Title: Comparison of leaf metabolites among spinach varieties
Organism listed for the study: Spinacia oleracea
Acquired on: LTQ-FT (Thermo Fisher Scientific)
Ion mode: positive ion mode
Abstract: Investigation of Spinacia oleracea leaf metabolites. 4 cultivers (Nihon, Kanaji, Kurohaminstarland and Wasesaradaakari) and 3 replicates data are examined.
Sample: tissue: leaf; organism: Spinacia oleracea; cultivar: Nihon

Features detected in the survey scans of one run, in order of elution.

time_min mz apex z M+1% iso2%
20.73 935.197 1.2e5 - - -
20.73 974.176 7.9e4 2 110 -
20.77 380.032 5.8e4 - - -
20.89 965.256 6.9e5 1 49 18
20.89 965.203 1.0e5 1 46 -
20.89 666.260 7.5e4 1 27 -
21.00 935.245 1.8e6 1 46 15
21.00 935.198 2.3e5 1 39 -
21.00 633.239 8.3e4 - - -
21.06 468.244 2.1e5 1 12 -
21.09 403.216 2.2e5 - - -
21.09 627.156 1.9e5 - - -
21.09 451.217 1.7e5 - - -
21.16 641.171 1.5e5 - - -
21.23 965.257 2.4e6 1 47 16
21.23 965.206 3.5e5 1 46 14
21.23 482.630 6.5e4 - - -
21.23 482.614 6.2e4 - - -
21.28 837.246 1.2e5 1 49 -
21.28 994.690 8.4e4 - - -
21.28 965.305 6.8e4 - - -
21.28 295.092 6.3e4 - - -
21.28 380.033 5.7e4 - - -
21.34 671.181 8.3e6 1 29 7
21.34 335.592 2.4e5 2 23 -
21.34 1341.362 1.7e5 1 70 -
21.34 335.585 1.1e5 - - -
21.34 335.587 9.7e4 - - -
21.34 335.595 8.1e4 2 67 -
21.34 335.598 6.8e4 - - -
21.37 969.430 6.0e5 1 19 -
21.37 969.179 4.4e5 2 127 -
21.37 969.930 3.4e5 - - -
21.37 968.928 2.9e5 - - -
21.37 690.157 1.1e5 2 68 -
21.37 1136.974 6.3e4 - - -
21.37 1358.388 6.2e4 - - -
21.37 969.126 5.6e4 2 85 -
21.43 958.427 2.9e5 2 80 -
21.43 958.677 2.7e5 - - -
21.43 959.177 1.4e5 - - -
21.43 958.175 1.0e5 - - -
21.43 593.244 1.0e5 - - -
21.43 295.092 8.1e4 - - -
21.43 610.271 7.7e4 - - -
21.46 649.235 6.4e5 1 33 7
21.46 666.261 4.2e5 1 22 -
21.46 235.180 1.7e5 1 23 -
21.46 1029.265 7.2e4 - - -
21.46 380.032 6.7e4 - - -
21.46 1120.734 6.4e4 - - -
21.46 473.202 6.2e4 - - -
21.51 937.167 2.1e5 2 62 -
21.51 936.917 1.7e5 2 104 -
21.51 936.666 1.0e5 - - -
21.57 926.415 1.9e5 2 76 -
21.57 926.165 1.7e5 2 108 -
21.57 925.914 8.1e4 - - -
21.61 949.262 6.6e5 1 49 16
21.61 949.211 8.8e4 - - -
21.67 979.272 4.0e5 1 55 19
21.67 1009.283 1.1e5 1 46 -
21.72 481.316 9.2e5 1 35 -
21.72 445.295 4.3e5 1 24 -
21.72 463.305 3.8e5 1 24 -
21.72 698.286 1.5e5 1 30 -
21.72 962.629 1.4e5 - - -
21.72 681.260 1.2e5 - - -
21.72 498.342 8.7e4 - - -
21.72 427.284 7.0e4 - - -
21.72 519.207 6.5e4 - - -
21.72 522.342 6.3e4 - - -
21.81 949.261 1.1e6 1 44 15
21.81 949.211 1.5e5 1 46 11
21.85 841.350 8.7e4 - - -
21.85 479.300 5.4e4 - - -
21.93 757.182 1.7e5 - - -
21.97 1069.341 9.7e4 1 56 -
22.00 979.298 9.0e4 - - -
22.00 380.032 7.6e4 - - -
22.04 979.270 2.3e6 1 40 15
22.04 378.035 2.4e5 - - -
22.04 235.180 2.1e5 1 17 -
22.04 996.300 8.4e4 1 55 -
22.04 529.626 6.5e4 2 45 -
22.16 841.350 4.4e5 1 43 11
22.16 520.275 1.0e5 - - -
22.21 495.113 1.8e6 1 22 1
22.21 989.219 1.6e5 1 48 -
22.27 380.032 6.6e4 - - -
22.30 803.203 1.2e6 1 42 10
22.30 252.086 2.0e5 1 13 -
22.33 490.228 9.5e4 - - -
22.33 455.191 9.2e4 - - -
22.38 962.664 1.1e5 - - -
22.38 965.256 1.0e5 1 54 -
22.38 415.216 9.0e4 - - -
22.38 962.414 7.2e4 2 125 -
22.38 1283.215 6.9e4 - - -
22.38 963.164 6.0e4 - - -
22.38 1283.882 5.5e4 - - -
22.41 457.207 1.4e5 1 21 -
22.41 492.244 1.1e5 - - -
22.52 833.213 2.2e6 1 40 11
22.52 930.154 9.9e4 2 71 -
22.52 930.404 8.8e4 - - -
22.52 852.188 7.5e4 - - -
22.61 677.135 5.8e4 1 33 -
22.61 839.335 5.6e4 - - -
22.71 589.191 7.0e5 1 32 5
22.71 624.228 1.8e5 1 26 -
22.71 467.158 6.5e4 - - -
22.74 1281.574 2.4e5 1 71 25
22.74 378.035 2.2e5 - - -
22.74 1298.601 8.3e4 1 45 -
22.74 519.331 7.3e4 - - -
22.78 665.281 2.3e5 1 27 -
22.78 695.363 9.6e4 1 40 -
22.83 979.271 1.7e5 1 48 -
22.83 1083.355 1.3e5 1 65 -
22.83 1149.531 1.3e5 1 78 29
22.83 949.261 5.3e4 - - -
22.91 380.032 6.4e4 - - -
22.94 609.217 1.1e5 1 25 -
22.98 841.351 6.7e4 1 40 -
23.12 509.129 1.2e5 - - -
23.12 592.202 6.4e4 - - -
23.12 380.032 6.0e4 - - -
23.18 448.217 1.5e5 1 28 -
23.18 269.138 7.9e4 - - -
23.18 432.194 6.2e4 - - -
23.18 292.100 5.6e4 - - -
23.21 721.281 2.3e5 1 43 -
23.21 308.124 9.4e4 1 25 -
23.21 738.308 8.5e4 - - -
23.21 521.092 5.9e4 - - -
23.24 473.201 1.2e5 1 25 -
23.27 490.228 1.4e5 1 16 -
23.27 763.292 8.2e4 1 39 -
23.27 291.095 7.5e4 1 8 -
23.32 291.097 6.7e5 1 18 -
23.32 581.187 1.7e5 1 25 -
23.32 598.214 1.0e5 1 28 -
23.41 817.219 9.6e5 1 41 9
23.41 817.181 1.4e5 1 36 -
23.47 380.032 7.0e4 - - -
23.59 847.228 2.9e6 1 39 11
23.59 423.615 6.3e4 2 43 -
23.63 378.035 2.2e5 - - -
23.63 235.181 1.5e5 1 25 -
23.66 509.129 7.1e5 1 16 -
23.66 817.219 5.1e5 1 36 -
23.70 693.276 9.9e4 1 39 -
23.73 509.092 1.7e5 1 13 -
23.81 592.202 7.3e4 - - -
23.92 1015.199 9.9e4 1 44 15
23.92 523.108 5.8e4 - - -
23.96 694.161 3.4e5 - - -
23.96 378.035 2.5e5 - - -
23.96 1032.225 1.8e5 1 49 20
23.96 865.140 1.0e5 2 78 -
23.96 485.108 9.5e4 - - -
23.96 677.134 7.7e4 1 32 -
23.96 696.108 7.7e4 2 63 -
23.96 1034.172 5.4e4 2 101 -
23.96 1370.287 5.3e4 1 73 -
24.05 655.150 9.9e4 1 32 -
24.09 695.164 1.0e5 - - -
24.09 715.081 6.8e4 1 33 -
24.12 847.229 3.4e5 1 42 14
24.12 947.345 5.3e4 1 53 18
24.28 810.917 9.9e4 1 14 -
24.28 597.238 5.8e4 - - -
24.31 509.128 1.1e5 - - -
24.34 378.035 2.2e5 1 15 35
24.36 235.180 1.7e5 1 21 -
24.39 523.129 5.9e4 - - -
24.42 523.107 6.0e6 1 30 3
24.42 1045.209 6.9e5 1 51 17
24.42 261.554 1.6e5 - - -
24.42 261.558 5.4e4 - - -
24.47 261.551 7.0e4 2 25 -
24.52 261.550 5.2e4 2 30 -
24.58 679.297 7.2e5 1 36 5
24.60 376.039 2.3e5 - - -
24.73 692.365 1.4e5 - - -
24.73 451.163 5.6e4 - - -
24.79 378.035 1.9e5 - - -
24.89 339.641 5.8e4 - - -
24.94 679.297 4.8e6 1 33 6
24.94 698.272 1.7e5 2 88 -
24.94 339.649 1.5e5 2 27 -
24.94 1357.591 1.4e5 1 74 35
24.94 379.639 1.0e5 2 27 -
24.94 679.800 7.6e4 - - -
24.94 339.643 6.1e4 - - -
24.96 378.035 2.6e5 - - -
24.96 235.181 2.0e5 1 16 -
24.96 380.032 8.2e4 - - -
24.96 679.252 6.3e4 - - -
